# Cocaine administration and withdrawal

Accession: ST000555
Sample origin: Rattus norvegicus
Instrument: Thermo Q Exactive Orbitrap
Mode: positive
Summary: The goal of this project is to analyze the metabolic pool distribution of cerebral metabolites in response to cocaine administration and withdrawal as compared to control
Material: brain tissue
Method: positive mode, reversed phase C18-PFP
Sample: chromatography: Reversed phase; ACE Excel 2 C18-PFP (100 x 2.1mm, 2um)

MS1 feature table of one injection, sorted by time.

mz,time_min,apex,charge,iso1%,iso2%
322.3,4.52,2.4e5,1,24,-
562.1,4.53,1.7e5,1,38,-
595.1,4.57,1.8e5,1,38,-
895.2,4.57,1.6e5,1,38,-
606.1,4.57,1.5e5,-,-,-
408.3,4.57,1.3e6,1,26,5
617.2,4.59,1.5e5,-,-,-
223.0,4.61,2.2e5,1,20,-
541.4,4.64,1.5e5,1,56,-
550.2,4.64,1.5e5,1,47,27
559.0,4.66,1.5e5,-,-,-
567.8,4.66,1.9e5,-,-,-
576.7,4.67,2.2e5,1,41,-
594.2,4.68,2.4e5,1,37,-
585.4,4.68,1.9e5,1,41,-
603.1,4.70,2.2e5,1,39,-
256.0,4.70,9.0e5,1,16,7
239.2,4.70,3.3e5,1,24,-
611.9,4.70,1.9e5,-,-,-
612.8,4.70,1.5e5,1,57,28
620.7,4.71,2.1e5,1,61,-
629.5,4.72,1.9e5,1,41,-
158.3,4.72,1.0e6,1,9,4
638.2,4.72,1.5e5,-,-,-
396.1,4.75,2.9e5,1,24,-
279.2,4.78,2.7e5,1,24,-
225.2,4.86,6.2e5,1,16,-
186.2,4.88,1.8e5,-,-,-
209.2,4.95,6.9e5,1,14,-
179.2,4.96,1.1e6,-,-,-
468.1,4.98,5.1e5,1,27,7
234.0,5.05,3.2e5,1,18,-
330.1,5.05,2.8e5,1,19,-
217.1,5.05,2.6e5,-,-,-
306.2,5.06,9.6e6,1,17,2
311.3,5.06,4.8e5,1,18,-
288.3,5.06,1.9e5,-,-,-
165.0,5.06,1.6e5,-,-,-
289.0,5.07,1.2e6,1,16,3
334.0,5.07,1.8e5,-,-,-
262.0,5.09,5.5e5,1,18,-
245.1,5.09,3.0e5,-,-,-
540.2,5.09,4.9e5,1,31,7
341.9,5.09,3.1e5,-,-,-
246.1,5.12,6.6e5,1,18,-
229.2,5.12,3.4e5,1,21,-
283.2,5.12,2.3e5,-,-,-
228.4,5.12,1.7e5,-,-,-
260.0,5.13,2.0e5,-,-,-
354.2,5.14,5.2e5,1,23,6
359.4,5.14,2.2e5,-,-,-
324.4,5.14,2.8e6,1,25,4
323.4,5.14,3.8e5,-,-,-
346.3,5.14,2.3e5,1,27,-
332.1,5.17,3.8e5,1,27,-
337.3,5.17,2.1e5,1,23,-
235.2,5.17,2.0e5,-,-,-
342.0,5.18,2.1e5,1,36,-
612.2,5.18,1.9e5,1,38,12
426.2,5.19,2.3e5,1,32,-
87.1,5.19,4.4e5,1,8,-
284.0,5.22,2.0e5,1,29,-
289.1,5.24,1.8e5,-,-,-
378.2,5.24,1.5e7,1,21,3
361.0,5.24,3.8e6,1,21,3
383.4,5.24,1.3e6,1,22,5
329.9,5.24,4.5e5,1,20,-
313.0,5.24,2.4e5,-,-,-
335.3,5.24,1.6e5,1,33,-
279.1,5.26,3.6e5,1,23,-
334.1,5.26,3.2e5,-,-,-
272.0,5.26,1.7e5,-,-,-
339.4,5.26,1.5e5,1,19,-
290.1,5.32,2.1e5,1,26,-
206.2,5.32,1.7e5,-,-,-
304.0,5.34,2.1e5,1,25,-
542.4,5.36,1.5e5,1,30,-
450.2,5.37,2.3e7,1,24,4
433.2,5.37,5.7e6,1,24,4
455.4,5.37,2.9e6,1,26,5
492.1,5.37,2.0e5,-,-,-
96.8,5.40,2.2e5,-,-,-
494.4,5.40,2.5e5,1,26,12
394.2,5.45,5.0e5,1,25,-
520.4,5.45,2.9e5,-,-,-
478.3,5.45,2.8e5,1,30,-
399.3,5.45,1.8e5,1,33,-
661.3,5.46,1.6e5,-,-,-
522.3,5.47,2.1e7,1,27,5
505.1,5.47,3.9e6,1,26,6
527.5,5.47,2.7e6,1,29,5
564.1,5.47,1.9e5,1,48,-
370.2,5.48,4.7e5,1,27,-
375.3,5.48,1.7e5,1,35,-
346.1,5.51,4.1e5,1,17,-
480.2,5.51,2.3e5,-,-,-
642.3,5.51,1.6e5,1,36,22
496.4,5.52,2.4e5,1,27,-
396.2,5.54,1.1e6,1,29,5
401.4,5.54,3.7e5,1,32,-
522.4,5.55,7.3e5,1,35,11
594.3,5.55,1.0e7,1,31,7
599.5,5.55,1.8e6,1,37,7
577.2,5.55,1.1e6,1,31,8
480.3,5.55,5.5e5,1,25,8
320.2,5.55,2.3e5,1,34,-
544.4,5.55,2.2e5,1,34,-
576.6,5.55,2.2e5,-,-,-
502.4,5.55,2.1e5,1,27,-
372.2,5.57,7.0e5,1,23,7
377.4,5.57,3.2e5,-,-,-
456.2,5.61,1.9e5,1,39,-
666.4,5.64,4.9e6,1,36,9
671.6,5.64,1.2e6,1,41,13
649.2,5.64,4.3e5,1,44,10
348.1,5.66,4.9e5,1,23,-
322.2,5.66,3.0e5,1,21,-
327.3,5.66,1.7e5,1,24,-
353.4,5.66,1.6e5,1,32,-
373.5,5.69,1.5e5,-,-,-
374.1,5.69,1.7e6,1,22,5
734.7,5.69,9.6e5,-,-,-
379.3,5.69,6.2e5,1,23,-
357.2,5.69,1.9e5,1,29,-
538.2,5.70,2.2e5,1,31,23
348.2,5.70,1.8e5,-,-,-
160.9,5.70,1.7e5,-,-,-
738.4,5.74,2.1e6,1,37,10
378.4,5.74,7.1e5,-,-,-
743.7,5.74,2.5e5,1,38,12
380.6,5.74,1.9e5,1,30,-
300.2,5.77,1.7e5,1,21,-
716.4,5.83,2.0e5,1,54,23
810.4,5.83,4.8e5,1,41,14
414.4,5.83,3.5e5,1,19,-
632.2,5.83,2.1e5,1,57,18
391.0,5.86,4.4e5,1,29,20
413.3,5.86,1.6e5,-,-,-
381.3,5.87,4.3e5,1,21,-
376.1,5.88,1.3e6,1,22,-
738.9,5.88,5.5e5,1,37,15
388.0,5.88,3.1e5,1,25,-
359.2,5.88,1.7e5,1,24,-
810.1,5.95,2.0e6,-,-,-
411.6,5.95,1.3e6,1,16,-
417.4,5.95,5.4e5,1,24,-
454.0,5.95,3.4e5,1,31,9
621.0,5.95,3.3e5,-,-,-
802.4,5.95,3.1e5,-,-,-
805.3,5.96,2.2e7,-,-,-
395.2,5.96,1.4e7,1,24,4
811.0,5.96,9.9e6,1,45,14
807.0,5.96,2.7e6,1,54,21
394.6,5.96,2.1e6,-,-,-
624.2,5.96,1.2e6,-,-,-
625.1,5.96,1.1e6,-,-,-
803.1,5.96,5.6e5,-,-,-
619.5,5.96,3.1e5,-,-,-
185.1,5.96,2.3e5,-,-,-
603.6,5.96,1.8e5,1,62,-
265.0,5.96,1.7e5,1,23,-
826.1,5.96,1.6e5,-,-,-
623.5,5.97,2.8e6,-,-,-
625.5,5.97,1.4e6,-,-,-
818.8,5.97,3.3e5,1,77,9
410.6,5.97,3.1e5,-,-,-
620.5,5.97,2.8e5,-,-,-
153.2,5.97,2.4e5,-,-,-
898.8,5.97,1.9e5,1,68,-
897.7,5.97,1.5e5,-,-,-
503.2,5.97,2.4e5,1,41,-
426.3,5.97,1.9e5,-,-,-
172.9,6.00,9.1e5,-,-,-
204.7,6.00,6.9e5,1,15,-
174.9,6.00,5.9e5,1,20,-
206.7,6.00,5.3e5,1,24,-
328.8,6.00,3.9e5,-,-,-
326.7,6.00,3.8e5,-,-,-
177.0,6.00,3.7e5,-,-,-
330.7,6.00,3.6e5,1,24,-
332.8,6.00,1.7e5,1,33,-
329.9,6.00,1.5e5,-,-,-
208.6,6.01,3.0e5,-,-,-
161.0,6.01,2.4e5,-,-,-
204.1,6.01,1.8e5,-,-,-
608.3,6.10,2.2e5,-,-,-
141.2,6.22,1.6e5,-,-,-
642.1,6.22,1.5e5,1,50,15
282.7,6.23,1.9e5,1,13,-
186.9,6.23,1.8e5,-,-,-
181.0,6.25,4.4e5,-,-,-
139.1,6.25,2.8e5,-,-,-
204.5,6.25,2.4e5,-,-,-
145.1,6.28,4.7e5,-,-,-
125.1,6.28,2.4e5,1,10,-
182.0,6.28,2.5e5,1,23,20
180.2,6.28,2.2e5,-,-,-
195.8,6.34,9.1e5,-,-,-
96.8,6.34,5.4e5,1,4,-
195.2,6.35,1.8e5,-,-,-
